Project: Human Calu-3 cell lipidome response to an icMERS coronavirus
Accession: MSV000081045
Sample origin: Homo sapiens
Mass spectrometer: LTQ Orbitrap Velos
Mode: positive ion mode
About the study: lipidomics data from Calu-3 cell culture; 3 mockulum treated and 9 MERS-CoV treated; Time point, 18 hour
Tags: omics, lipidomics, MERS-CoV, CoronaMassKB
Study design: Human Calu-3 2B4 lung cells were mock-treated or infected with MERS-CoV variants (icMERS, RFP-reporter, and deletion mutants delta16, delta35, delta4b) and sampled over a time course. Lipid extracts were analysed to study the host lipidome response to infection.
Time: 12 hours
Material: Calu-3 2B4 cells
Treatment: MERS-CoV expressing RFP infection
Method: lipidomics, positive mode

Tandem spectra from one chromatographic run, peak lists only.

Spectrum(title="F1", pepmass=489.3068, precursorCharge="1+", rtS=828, mass_to_charge=np.array([375.255,376.236,377.231,431.411,432.354,433.309,472.346]), ab=np.array([2,10,16,3,30,100,2]))

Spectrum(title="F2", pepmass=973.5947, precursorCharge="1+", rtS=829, mass_to_charge=np.array([263.040,319.129,375.199,431.257,487.336,973.601]), ab=np.array([7,13,61,52,100,2]))

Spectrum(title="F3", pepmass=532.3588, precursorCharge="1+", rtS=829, mass_to_charge=np.array([319.109,375.172,431.235,487.298,532.353]), ab=np.array([5,100,58,16,2]))

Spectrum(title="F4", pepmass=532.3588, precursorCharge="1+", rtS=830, mass_to_charge=np.array([431.212,486.703,487.325,515.368]), ab=np.array([31,7,100,6]))

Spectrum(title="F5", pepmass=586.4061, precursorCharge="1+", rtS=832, mass_to_charge=np.array([134.955,159.055,191.101,194.967,265.180,325.247,327.267,387.270,392.315,419.252,431.390,433.347,475.340,487.337,500.902,525.547,526.339,531.369,539.306,551.357,568.945,569.572]), ab=np.array([20,12,8,14,11,7,13,7,9,99,10,9,100,26,5,4,39,6,5,24,38,89]))

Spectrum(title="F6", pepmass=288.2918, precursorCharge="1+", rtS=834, mass_to_charge=np.array([88.066,105.078,106.010,149.155,157.201,166.045,190.057,200.194,202.069,204.070,214.159,215.239,227.176,228.196,229.165,232.210,233.275,244.214,247.999,260.258,269.256,271.311]), ab=np.array([14,4,100,3,3,5,4,4,4,5,2,3,27,7,4,10,6,3,2,7,4,29]))

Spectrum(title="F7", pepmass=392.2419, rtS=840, mass_to_charge=np.array([222.125,223.112,223.126,306.181,307.185,308.187,374.245,392.245]), ab=np.array([3,2,3,31,100,75,3,36]))

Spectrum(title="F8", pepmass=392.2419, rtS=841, mass_to_charge=np.array([223.107,224.104,289.197,290.216,306.276,307.225,308.200,309.191,363.294,374.295]), ab=np.array([2,3,5,5,28,100,51,5,5,29]))

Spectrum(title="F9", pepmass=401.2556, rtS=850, mass_to_charge=np.array([199.008,200.034,201.006,299.132,300.147,301.124,345.234,383.316]), ab=np.array([10,9,11,22,42,100,3,8]))

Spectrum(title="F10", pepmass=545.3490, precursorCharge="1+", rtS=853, mass_to_charge=np.array([123.054,255.273,301.186,337.272,399.258,400.360,405.237,419.407,440.328,451.374,460.026,461.107,463.136,464.234,485.310,487.373,501.315,510.396,526.474,527.344,528.299,536.199]), ab=np.array([12,17,9,17,10,18,8,8,15,11,36,24,14,11,25,56,27,25,20,100,79,17]))

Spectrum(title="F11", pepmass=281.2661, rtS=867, mass_to_charge=np.array([109.054,123.086,137.050,149.068,163.139,165.100,166.156,179.112,180.119,185.091,197.169,199.250,221.185,223.219,225.149,245.210,246.203,263.225,264.233]), ab=np.array([2,2,2,3,2,3,3,2,2,2,2,2,3,4,3,17,45,48,100]))

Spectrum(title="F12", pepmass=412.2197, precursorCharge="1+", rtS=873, mass_to_charge=np.array([257.090,271.093,298.080,313.153,328.164,355.151,356.159,369.215,412.221]), ab=np.array([6,3,5,19,3,100,55,2,23]))

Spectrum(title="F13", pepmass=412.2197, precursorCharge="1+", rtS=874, mass_to_charge=np.array([313.142,355.179,356.146,369.243]), ab=np.array([9,36,100,13]))

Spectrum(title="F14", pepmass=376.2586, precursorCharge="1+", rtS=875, mass_to_charge=np.array([209.058,264.091,293.166,294.100,302.129,319.083,320.085,321.142,340.308,358.275,359.221]), ab=np.array([2,3,12,3,6,23,100,7,2,22,8]))

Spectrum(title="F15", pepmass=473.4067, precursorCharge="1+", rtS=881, mass_to_charge=np.array([202.876,341.261,361.285,367.363,379.309,388.290,389.178,397.375,413.276,414.142,415.405,416.173,417.144,418.282,428.212,431.261,437.472,454.668,455.315,456.265,457.336,465.124]), ab=np.array([18,10,19,12,10,27,21,22,29,17,19,13,44,12,10,57,15,14,100,56,22,19]))

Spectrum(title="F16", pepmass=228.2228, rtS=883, mass_to_charge=np.array([111.114,130.053,166.089,191.174,192.164,193.189,210.198,211.184,211.981]), ab=np.array([2,3,4,10,7,43,18,100,3]))

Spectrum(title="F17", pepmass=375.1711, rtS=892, mass_to_charge=np.array([255.232,263.047,319.109,375.172]), ab=np.array([2,26,100,99]))

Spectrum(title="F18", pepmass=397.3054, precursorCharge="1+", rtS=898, mass_to_charge=np.array([100.067,135.032,239.239,255.237,257.254,267.149,275.287,279.210,281.217,298.209,309.290,323.232,325.216,337.232,339.252,341.141,343.208,351.343,361.267,369.227,379.223,380.305]), ab=np.array([12,9,7,7,8,13,6,7,6,75,27,16,8,40,23,6,7,9,13,13,100,14]))

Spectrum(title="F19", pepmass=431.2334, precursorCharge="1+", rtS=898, mass_to_charge=np.array([98.984,128.953,208.954,263.047,311.294,312.298,319.109,375.172]), ab=np.array([31,3,2,39,6,2,100,68]))

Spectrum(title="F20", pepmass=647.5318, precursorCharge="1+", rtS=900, mass_to_charge=np.array([140.176,282.986,396.241,460.419,488.543,508.383,509.485,526.525,534.522,535.436,536.412,589.369,600.582,601.623,629.524,630.600]), ab=np.array([4,4,7,4,4,69,7,9,3,100,8,3,33,2,13,4]))

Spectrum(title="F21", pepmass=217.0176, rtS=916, mass_to_charge=np.array([97.027,109.129,111.077,115.044,118.975,121.001,123.088,133.128,143.132,147.106,149.174,155.022,157.056,158.063,159.065,161.125,173.092,173.989,175.228,176.097,189.208,199.118]), ab=np.array([6,5,5,6,4,7,8,5,4,13,15,63,78,22,13,16,73,6,40,35,27,100]))

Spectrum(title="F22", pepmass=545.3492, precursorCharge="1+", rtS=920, mass_to_charge=np.array([124.949,183.979,184.907,266.297,362.356,369.205,415.347,460.064,485.266,486.280,487.401,489.317,498.429,509.448,513.385,526.386,527.346,528.346,529.041,537.042]), ab=np.array([3,100,20,2,2,7,2,4,4,3,4,3,3,5,3,40,73,4,2,2]))

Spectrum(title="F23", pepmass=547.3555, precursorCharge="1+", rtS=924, mass_to_charge=np.array([487.424,488.487,489.251,505.383,529.294,530.405]), ab=np.array([16,4,3,13,13,100]))

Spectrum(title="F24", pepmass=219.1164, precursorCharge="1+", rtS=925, mass_to_charge=np.array([94.991,99.068,105.086,109.135,121.087,123.052,125.101,135.064,137.183,141.043,145.008,147.083,149.098,159.032,161.126,163.137,173.063,177.127,177.950,191.137,201.073,202.207]), ab=np.array([3,6,3,8,11,18,3,33,8,10,22,8,36,28,16,46,16,28,15,18,100,9]))

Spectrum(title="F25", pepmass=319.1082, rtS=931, mass_to_charge=np.array([263.047,319.110]), ab=np.array([100,66]))

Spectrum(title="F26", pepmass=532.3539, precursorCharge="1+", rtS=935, mass_to_charge=np.array([319.109,375.172,431.234,487.297,532.355]), ab=np.array([4,100,72,22,11]))

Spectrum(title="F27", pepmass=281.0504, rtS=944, mass_to_charge=np.array([123.039,135.122,137.083,149.123,151.112,155.159,156.106,161.134,163.100,165.135,170.153,175.116,179.142,221.193,245.230,246.202,262.305,263.253,264.227]), ab=np.array([3,2,2,3,3,2,2,2,2,4,2,3,3,3,39,14,3,100,30]))

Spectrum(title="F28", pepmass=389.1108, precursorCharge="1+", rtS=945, mass_to_charge=np.array([109.132,145.026,195.172,203.121,255.193,267.202,269.245,273.299,277.156,303.322,329.125,330.857,331.772,333.151,343.420,345.072,353.381,361.292,371.269,372.304,374.348,380.759]), ab=np.array([6,6,6,7,13,14,13,6,11,7,6,5,7,19,14,9,10,16,100,30,7,17]))

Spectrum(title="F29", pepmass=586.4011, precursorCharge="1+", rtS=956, mass_to_charge=np.array([387.257,431.236,485.345,487.276,488.362,502.424,525.274,526.265,527.416,528.405,529.393,530.276,541.388,542.639,543.270,544.350,545.355,551.340,563.307,568.451,569.502,578.168]), ab=np.array([2,13,3,100,3,4,17,69,8,7,2,4,3,3,3,16,10,5,4,21,31,3]))

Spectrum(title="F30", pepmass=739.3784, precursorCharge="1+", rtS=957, mass_to_charge=np.array([252.237,253.148,469.423,483.301,487.587,488.387,494.912,496.490,509.327,525.338,526.460,531.389,545.445,641.688,679.605,681.432,683.434,688.620,695.394,713.846,721.686,722.733]), ab=np.array([6,43,10,13,9,32,9,13,8,17,12,25,100,22,20,35,8,9,17,6,21,17]))

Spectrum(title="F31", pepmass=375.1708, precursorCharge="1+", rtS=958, mass_to_charge=np.array([263.047,319.109,375.172]), ab=np.array([44,100,59]))

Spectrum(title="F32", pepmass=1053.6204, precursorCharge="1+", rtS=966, mass_to_charge=np.array([485.246,509.338,531.225,546.390,551.401,554.430,567.440,583.225,584.536,585.195,810.367,819.521,942.546,966.640,968.614,981.034,993.639,995.676,997.623,998.454,1035.572,1036.871]), ab=np.array([19,79,61,100,11,10,20,20,11,10,15,10,11,13,12,16,80,64,68,12,27,10]))

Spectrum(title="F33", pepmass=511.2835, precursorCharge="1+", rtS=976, mass_to_charge=np.array([174.162,184.068,297.137,307.381,311.345,339.287,349.323,398.308,426.869,451.447,453.304,454.276,455.322,459.495,475.333,476.371,484.415,492.821,493.465,494.471,502.742,503.423]), ab=np.array([12,16,14,12,23,37,13,16,14,46,93,100,88,21,20,21,12,35,84,66,61,22]))

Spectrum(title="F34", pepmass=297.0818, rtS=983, mass_to_charge=np.array([137.045,141.023,149.140,151.089,181.136,191.189,205.148,219.093,225.227,234.225,239.173,251.210,255.175,262.223,279.264,280.264,281.075]), ab=np.array([3,4,2,2,2,2,3,22,4,3,2,3,3,5,84,25,100]))

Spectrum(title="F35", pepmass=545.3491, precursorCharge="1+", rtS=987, mass_to_charge=np.array([104.107,105.110,135.910,146.100,184.073,185.026,185.077,291.710,334.942,402.723,527.335,545.341]), ab=np.array([32,5,3,3,100,3,18,3,3,3,6,8]))

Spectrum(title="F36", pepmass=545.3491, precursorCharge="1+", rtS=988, mass_to_charge=np.array([184.004,185.064,221.175,240.182,259.157,349.378,351.330,363.405,371.175,399.473,439.195,460.173,470.375,485.258,487.353,489.401,499.536,502.337,526.453,527.449,528.416,536.451]), ab=np.array([31,6,3,3,5,5,4,5,5,4,4,8,4,65,10,9,4,3,19,100,11,15]))

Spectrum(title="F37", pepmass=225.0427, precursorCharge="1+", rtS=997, mass_to_charge=np.array([81.057,97.075,123.138,137.079,141.101,155.070,165.128,167.204,168.114,169.087,179.150,182.180,183.048,184.014,189.135,197.040,206.128,207.120,207.945,208.976,210.029,211.018]), ab=np.array([3,5,8,4,3,3,6,5,3,3,4,4,10,3,7,3,4,56,15,100,3,14]))

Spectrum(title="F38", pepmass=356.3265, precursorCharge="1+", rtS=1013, mass_to_charge=np.array([217.131,219.165,245.047,263.166,265.097,268.127,269.066,269.986,273.232,274.164,283.205,285.151,296.152,297.209,298.686,299.318,301.195,321.380,322.376,329.136,339.211,340.386]), ab=np.array([10,8,13,6,6,7,27,6,18,6,11,12,5,11,7,7,24,15,13,7,100,15]))

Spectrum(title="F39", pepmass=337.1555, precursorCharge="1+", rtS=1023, mass_to_charge=np.array([137.090,151.123,153.121,175.114,177.150,221.133,233.292,235.094,237.172,249.139,259.142,263.217,277.140,279.269,280.312,281.187,291.070,295.348,301.365,309.246,319.232,320.170]), ab=np.array([4,5,3,3,3,6,3,3,5,6,4,5,9,12,3,9,8,5,14,4,100,6]))

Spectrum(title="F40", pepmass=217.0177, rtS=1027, mass_to_charge=np.array([95.119,107.140,109.071,115.091,119.061,121.060,122.997,129.036,133.103,135.032,147.011,149.077,155.041,157.002,158.015,161.042,173.075,175.100,176.002,189.127,199.062,199.854]), ab=np.array([8,7,9,8,11,26,6,8,29,22,42,6,41,100,12,50,86,68,21,39,38,6]))

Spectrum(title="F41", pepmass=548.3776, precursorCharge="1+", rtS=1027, mass_to_charge=np.array([91.018,97.103,117.996,128.954,133.086,156.920,184.073,185.076,286.158,290.065,350.260,353.053,394.331,436.321,462.386,502.203]), ab=np.array([4,5,4,8,7,4,100,6,4,5,8,5,5,8,36,5]))

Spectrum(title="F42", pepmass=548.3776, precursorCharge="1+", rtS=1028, mass_to_charge=np.array([183.980,273.205,313.293,350.363,393.400,435.269,436.361,461.395,462.402,487.275,488.252,490.426,505.255,513.401,530.411,531.350,540.135]), ab=np.array([9,6,3,5,2,2,15,7,9,3,3,3,3,50,17,100,3]))

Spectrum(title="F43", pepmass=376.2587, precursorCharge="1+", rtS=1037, mass_to_charge=np.array([129.010,209.095,256.225,263.056,275.055,287.261,290.962,292.012,293.133,302.177,313.372,316.186,317.202,319.195,320.088,321.129,333.074,334.157,340.332,358.260,359.233,376.262]), ab=np.array([2,2,2,3,3,2,3,4,22,15,5,3,4,14,48,4,5,3,3,55,26,100]))

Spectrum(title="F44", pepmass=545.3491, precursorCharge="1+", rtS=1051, mass_to_charge=np.array([388.836,417.308,433.288,441.418,457.432,459.340,460.336,461.048,468.528,469.333,474.701,483.044,485.327,486.389,487.219,488.406,500.964,509.423,510.423,526.785,527.608,528.498]), ab=np.array([17,18,49,32,15,17,16,18,17,16,20,14,82,16,57,20,20,17,38,30,100,90]))

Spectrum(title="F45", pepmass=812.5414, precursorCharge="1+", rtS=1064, mass_to_charge=np.array([207.919,528.201,605.610,606.628,627.603,714.513,715.550,725.557,726.668,727.877,794.315,795.492]), ab=np.array([27,2,18,3,100,11,4,19,5,3,3,4]))

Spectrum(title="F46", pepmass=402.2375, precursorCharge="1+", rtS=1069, mass_to_charge=np.array([137.999,186.115,194.078,207.052,211.103,251.174,269.310,280.941,283.213,304.266,307.202,318.189,342.187,345.323,358.212,365.351,366.404,370.413,383.382,384.302,385.248,393.659]), ab=np.array([7,5,7,7,6,6,6,10,37,7,9,100,67,6,7,15,17,11,22,78,45,10]))

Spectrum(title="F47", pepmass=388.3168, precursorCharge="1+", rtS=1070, mass_to_charge=np.array([227.188,248.144,275.962,294.368,300.289,302.195,303.036,310.120,312.190,315.334,324.250,328.345,330.289,331.307,332.248,344.205,345.058,352.368,353.344,356.289,370.269,371.308]), ab=np.array([3,3,3,3,4,3,7,3,3,3,3,17,11,7,12,6,3,5,7,4,46,100]))

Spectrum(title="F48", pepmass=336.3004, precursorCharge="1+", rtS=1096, mass_to_charge=np.array([109.999,123.096,149.074,194.142,208.147,211.099,218.213,220.278,234.207,239.242,248.288,276.223,277.137,278.283,279.236,280.276,281.238,294.120,300.268,301.366,318.263,319.266]), ab=np.array([6,9,8,7,9,7,6,7,10,7,11,25,8,12,8,19,7,27,12,8,100,59]))

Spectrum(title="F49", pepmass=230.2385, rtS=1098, mass_to_charge=np.array([69.034,74.067,85.096,87.057,88.046,89.058,100.074,101.079,102.076,103.120,110.097,111.152,116.053,117.031,130.108,131.132,145.182,158.165,159.179,187.221,192.214,210.212]), ab=np.array([4,7,5,4,100,45,10,6,72,46,4,5,35,30,15,9,7,5,7,7,5,5]))

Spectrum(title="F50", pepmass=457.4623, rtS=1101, mass_to_charge=np.array([228.234,229.218,230.220,439.381]), ab=np.array([56,100,56,3]))

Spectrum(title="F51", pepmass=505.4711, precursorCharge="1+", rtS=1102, mass_to_charge=np.array([262.194,278.290,279.161,312.252,363.378,365.387,409.310,419.447,421.183,422.220,446.459,447.376,448.491,449.373,450.340,461.421,470.364,471.376,488.399,489.396,490.366,492.821]), ab=np.array([11,28,34,9,8,32,7,13,10,20,26,19,12,9,17,10,14,7,81,100,9,7]))

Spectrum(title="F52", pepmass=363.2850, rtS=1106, mass_to_charge=np.array([89.065,122.984,133.036,137.131,151.059,165.163,191.187,193.213,195.131,241.204,247.220,265.160,281.141,303.272,305.267,307.119,317.372,319.337,321.224,327.170,345.273,346.273]), ab=np.array([16,6,10,9,7,6,7,10,40,7,12,9,7,18,12,100,6,11,12,11,81,21]))

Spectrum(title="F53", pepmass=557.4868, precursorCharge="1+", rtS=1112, mass_to_charge=np.array([235.057,329.386,330.229,331.135,363.347,388.166,416.377,418.481,425.395,439.414,445.451,465.361,472.084,483.534,497.525,498.502,499.365,502.230,513.033,514.153,539.474,540.508]), ab=np.array([12,15,95,12,21,13,24,33,13,19,23,49,12,12,46,34,38,12,12,20,100,86]))

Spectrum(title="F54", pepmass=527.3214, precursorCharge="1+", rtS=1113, mass_to_charge=np.array([135.052,149.068,191.066,299.951,342.396,386.151,395.306,398.140,439.407,443.157,453.243,454.278,455.383,465.340,467.384,469.380,471.340,484.313,491.545,509.329,510.309,518.457]), ab=np.array([6,3,62,3,4,3,3,55,3,2,7,34,2,2,8,7,3,7,2,47,100,3]))

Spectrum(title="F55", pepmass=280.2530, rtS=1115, mass_to_charge=np.array([124.001,138.106,151.146,156.103,163.120,164.062,165.076,170.135,178.142,179.132,184.102,196.174,198.139,206.159,223.160,224.102,243.182,244.179,245.176,261.300,262.183,263.158]), ab=np.array([3,2,2,2,2,3,3,2,4,2,3,2,2,3,2,2,3,16,39,2,39,100]))

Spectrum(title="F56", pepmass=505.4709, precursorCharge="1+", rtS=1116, mass_to_charge=np.array([95.086,128.954,135.128,147.833,190.909,206.978,222.247,298.706,364.293,374.687,376.178,399.097,422.111,432.245,446.276]), ab=np.array([18,36,15,19,15,24,15,18,69,17,34,18,17,17,100]))

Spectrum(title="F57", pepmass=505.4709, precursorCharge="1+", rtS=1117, mass_to_charge=np.array([205.064,243.211,261.253,278.258,347.376,363.337,364.303,391.693,417.496,419.361,424.354,445.320,446.420,447.408,448.540,449.345,461.365,463.376,469.545,487.477,488.374,489.211]), ab=np.array([5,15,19,100,6,7,37,6,7,4,6,17,40,17,4,5,7,5,4,71,100,6]))

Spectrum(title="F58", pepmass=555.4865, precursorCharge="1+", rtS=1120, mass_to_charge=np.array([121.066,243.250,261.202,278.205,326.200,327.244,328.160,329.230,423.471,463.275,471.527,473.220,481.451,495.427,496.524,497.390,498.161,514.420,519.519,537.463,538.448,547.038]), ab=np.array([5,23,27,100,9,11,39,9,5,7,7,7,7,26,12,39,5,10,5,50,17,22]))

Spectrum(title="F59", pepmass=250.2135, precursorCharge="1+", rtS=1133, mass_to_charge=np.array([85.114,95.087,109.022,110.086,121.025,123.074,134.997,136.018,137.069,138.095,151.107,165.122,166.169,175.000,176.207,191.206,194.076,208.108,222.136,231.280,232.218,233.055]), ab=np.array([6,4,18,10,8,11,6,9,6,10,22,7,15,7,21,6,4,14,5,21,100,5]))

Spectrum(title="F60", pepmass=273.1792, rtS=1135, mass_to_charge=np.array([135.023,147.092,149.142,151.146,159.128,161.088,163.149,175.123,177.115,183.099,195.054,199.171,201.156,203.132,213.069,215.196,217.174,227.252,231.272,237.294,245.269,255.218]), ab=np.array([13,6,20,11,7,5,9,15,22,8,4,4,10,30,11,11,30,5,10,7,13,100]))
